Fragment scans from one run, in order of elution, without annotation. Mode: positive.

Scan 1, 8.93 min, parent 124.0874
S [over 25%]	124.0890
M [5 to 25%]	115.9621, 110.8868
W [up to 5%]	105.9339, 83.0608, 80.9297

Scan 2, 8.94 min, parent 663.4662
S [over 25%]	663.4639
M [5 to 25%]	577.6935, 486.2306, 184.0813
W [up to 5%]	646.8873, 645.4597, 620.2928, 613.8185, 566.7954, 537.0825, 465.0165, 453.2173, 369.1026, 348.1914, 341.1996, 273.1186, 234.8999, 176.9408

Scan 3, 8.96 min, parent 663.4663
S [over 25%]	663.4721
M [5 to 25%]	629.1536, 323.1757, 107.0878
W [up to 5%]	606.9365, 602.8182, 600.8412, 600.5226, 549.2930, 535.2644, 457.2412, 415.2741, 382.8788, 364.1020, 359.1678, 269.2310, 198.0206, 177.1114

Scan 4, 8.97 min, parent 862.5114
S [over 25%]	862.5044, 804.5388, 621.4837, 478.3344, 184.0773, 162.9484
M [5 to 25%]	860.5992, 858.6089, 745.4767, 666.4830, 599.4913, 595.4656, 542.8598, 399.7547, 244.8813, 239.9924, 146.9825, 86.0990

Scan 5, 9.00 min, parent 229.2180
S [over 25%]	229.2203
M [5 to 25%]	223.0980, 222.1587, 169.0233, 158.9960, 149.1366, 145.9565, 128.9590, 117.0906, 107.0833, 104.0796, 97.1013, 85.1026

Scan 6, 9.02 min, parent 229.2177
S [over 25%]	229.2183, 103.0764, 89.0595
M [5 to 25%]	226.1016, 205.1832, 188.1727, 186.9553, 181.9748, 170.1524, 165.0885, 163.9686, 159.1415, 146.1173, 145.1200, 140.1090, 136.1212, 109.0691, 86.1039

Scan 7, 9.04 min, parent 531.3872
S [over 25%]	531.3911
M [5 to 25%]	479.3265, 478.3643, 452.4582, 424.9298, 419.2557, 417.1708, 410.7640, 381.2877, 361.1514, 331.2184, 312.9571, 274.0127, 265.0859, 173.0210, 163.0143, 157.0136, 138.1365

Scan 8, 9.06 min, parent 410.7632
S [over 25%]	361.1986, 343.1968
M [5 to 25%]	410.7575, 362.2055, 344.2024, 343.0296, 342.8668, 338.2148, 337.2034, 319.1916, 197.1345, 181.0178, 162.9471, 124.9994
W [up to 5%]	384.2516, 346.2085, 211.0629, 184.0722

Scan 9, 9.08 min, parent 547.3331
S [over 25%]	488.3029, 487.2987, 431.2374, 375.1740, 319.1115, 263.0476
M [5 to 25%]	509.2794, 432.2442, 376.1781, 320.1131
W [up to 5%]	510.2827, 478.3239, 411.2626, 393.1810, 377.1913, 264.0520, 184.0705, 165.0710

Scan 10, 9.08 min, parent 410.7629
S [over 25%]	410.7642, 344.1993, 343.1964
M [5 to 25%]	371.2641, 361.2079, 345.2028, 337.2072, 331.2154, 329.2025, 279.1627, 271.0006, 264.0979, 198.9688, 181.0305, 163.0159, 159.0498, 125.0002, 87.1015

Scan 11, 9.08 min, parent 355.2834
S [over 25%]	355.2844
M [5 to 25%]	344.7926, 331.3010, 331.1336, 321.2861, 317.1284, 303.1419, 274.1042, 184.0752, 117.0738, 102.0962, 97.1052, 83.0836
W [up to 5%]	298.1421, 257.2609, 140.1547, 135.0791, 111.0619

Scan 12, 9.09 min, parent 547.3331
S [over 25%]	488.3022, 487.2995, 431.2354, 375.1735, 319.1111, 263.0485
M [5 to 25%]	510.2837, 509.2823, 489.3065, 432.2395, 376.1774, 320.1165, 264.0495
W [up to 5%]	527.9891, 433.2312, 377.1981, 375.0992, 265.0537

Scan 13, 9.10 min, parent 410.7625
S [over 25%]	361.2072, 343.1943
M [5 to 25%]	410.7633, 409.1983, 363.2181, 362.2046, 344.1942, 337.2081, 324.7113, 320.2010, 301.1497, 283.1504, 238.2179, 197.0663, 184.0800, 180.9563, 163.0183, 86.0960

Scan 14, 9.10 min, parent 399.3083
S [over 25%]	399.3089
M [5 to 25%]	389.7601, 380.2558, 379.7504, 372.2388, 363.1414, 342.1292, 337.2087, 335.1685, 311.3131, 293.1543, 260.2233, 223.0948, 219.0104, 214.9444, 184.0760, 112.9909, 104.1102

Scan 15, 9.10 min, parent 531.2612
S [over 25%]	531.2623
M [5 to 25%]	529.2258, 487.2932, 463.2659, 432.2292, 376.1725, 375.1741, 361.2156, 184.0741, 145.1041
W [up to 5%]	486.7022, 414.6560, 319.0963, 313.2093, 287.0635, 263.0475, 204.0052, 152.8372

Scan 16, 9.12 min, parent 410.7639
S [over 25%]	361.2032, 344.1973, 343.1958, 86.0971
M [5 to 25%]	410.7625, 384.2450, 371.2631, 362.2156, 338.7696, 337.2118, 224.1106, 185.0782, 184.0772, 181.0299, 179.0022, 125.0028, 111.0504, 99.1195

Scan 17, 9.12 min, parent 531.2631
S [over 25%]	531.2598
M [5 to 25%]	529.3602, 526.3440, 516.2469, 502.2968, 488.3360, 487.2980, 478.3259, 467.7122, 410.7610, 376.1794, 375.1714, 363.2732, 333.2365, 279.8083, 227.0765, 198.0916, 125.0009

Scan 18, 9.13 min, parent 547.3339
S [over 25%]	488.3048, 487.2988, 431.2352, 375.1739, 319.1106, 263.0478
M [5 to 25%]	509.2837, 432.2354, 376.1762, 320.1155, 264.0493
W [up to 5%]	510.2790, 489.3069, 377.1750, 367.1928, 321.1108, 245.0459, 165.0693

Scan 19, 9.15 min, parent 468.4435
S [over 25%]	468.4445, 368.3551, 311.2943
M [5 to 25%]	449.2319, 419.7736, 403.3544, 371.7648, 370.3639, 369.3600, 367.1962, 328.3252, 312.3046, 303.1361, 295.1542, 251.0503, 147.0790, 128.1069, 83.0635

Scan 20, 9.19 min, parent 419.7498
S [over 25%]	419.7456, 380.2676, 361.1765, 359.1788, 358.1745, 337.6917, 321.8182, 283.2790, 251.0521, 241.0302, 229.0336, 225.0335, 223.0257, 222.9771, 169.0219, 163.0172, 124.9979, 86.0981

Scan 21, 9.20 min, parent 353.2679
S [over 25%]	353.2682, 184.0761
M [5 to 25%]	351.2672, 264.2693, 232.1480
W [up to 5%]	351.2194, 350.2562, 349.3147, 321.2336, 265.2764, 263.2386, 239.2312, 236.2378, 230.1383, 185.0859, 147.0792, 123.0855, 113.0775

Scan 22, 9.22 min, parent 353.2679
S [over 25%]	353.2651
M [5 to 25%]	264.2701, 184.0741
W [up to 5%]	343.2734, 335.2131, 331.3096, 262.2570, 225.1777, 185.0755, 149.1317, 148.0643, 124.0875, 114.0215, 108.0888, 99.0632, 85.0964, 82.0637, 77.0050

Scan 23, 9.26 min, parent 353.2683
S [over 25%]	264.2737, 184.0745
M [5 to 25%]	353.2671, 318.8928, 308.0416, 264.1550, 249.1626, 234.1832, 230.1425, 225.1829, 222.2347, 213.1100, 195.1088, 185.0066, 156.9788, 139.1125, 125.0023, 95.0841

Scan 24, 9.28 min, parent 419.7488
S [over 25%]	363.1671, 361.1701, 358.1705, 265.0720, 235.0797, 225.0227, 189.0056, 184.0741, 176.9908, 163.0164, 153.0217, 125.0002, 86.0972
M [5 to 25%]	241.0435, 223.0342, 211.0252, 154.9633, 81.0721

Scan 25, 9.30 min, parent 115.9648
S [over 25%]	115.9665
M [5 to 25%]	76.9323

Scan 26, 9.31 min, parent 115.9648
S [over 25%]	115.9656
M [5 to 25%]	88.0759

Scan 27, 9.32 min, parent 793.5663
S [over 25%]	184.0746
M [5 to 25%]	790.5771, 782.5729, 185.0804, 146.9843, 124.9992
W [up to 5%]	791.5844, 790.5320, 784.5744, 783.6747, 783.5735, 745.4843, 621.4836, 609.4763, 594.8116, 526.3294, 264.1316, 86.0968

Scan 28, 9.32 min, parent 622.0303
S [over 25%]	622.0298
M [5 to 25%]	620.3587, 559.4651, 540.0101, 393.9622, 293.1763, 269.9406, 248.9201
W [up to 5%]	620.4199, 576.4050, 543.4592, 478.3240, 418.2115, 353.9610, 309.9438, 295.1811, 184.9655, 166.9527

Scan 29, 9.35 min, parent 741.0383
S [over 25%]	576.4011, 575.9009, 478.3301, 410.7646, 343.1953, 184.0738
M [5 to 25%]	576.9036, 479.3300, 419.2545, 411.7617, 411.2656, 361.2044, 344.2019, 331.2175, 313.2024, 124.9995, 86.0963, 80.9483

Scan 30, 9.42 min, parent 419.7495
S [over 25%]	364.1720, 361.1707, 358.1808, 249.0465, 239.2368, 223.0300, 203.0179, 199.0081, 185.0821, 184.0746, 181.0234, 179.0405, 167.0038, 163.0196, 157.0163, 140.9869, 124.9981, 86.0956

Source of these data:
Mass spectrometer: maXis 4G
Sample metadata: run type: blank
Title: Nobel twin study blood plasma
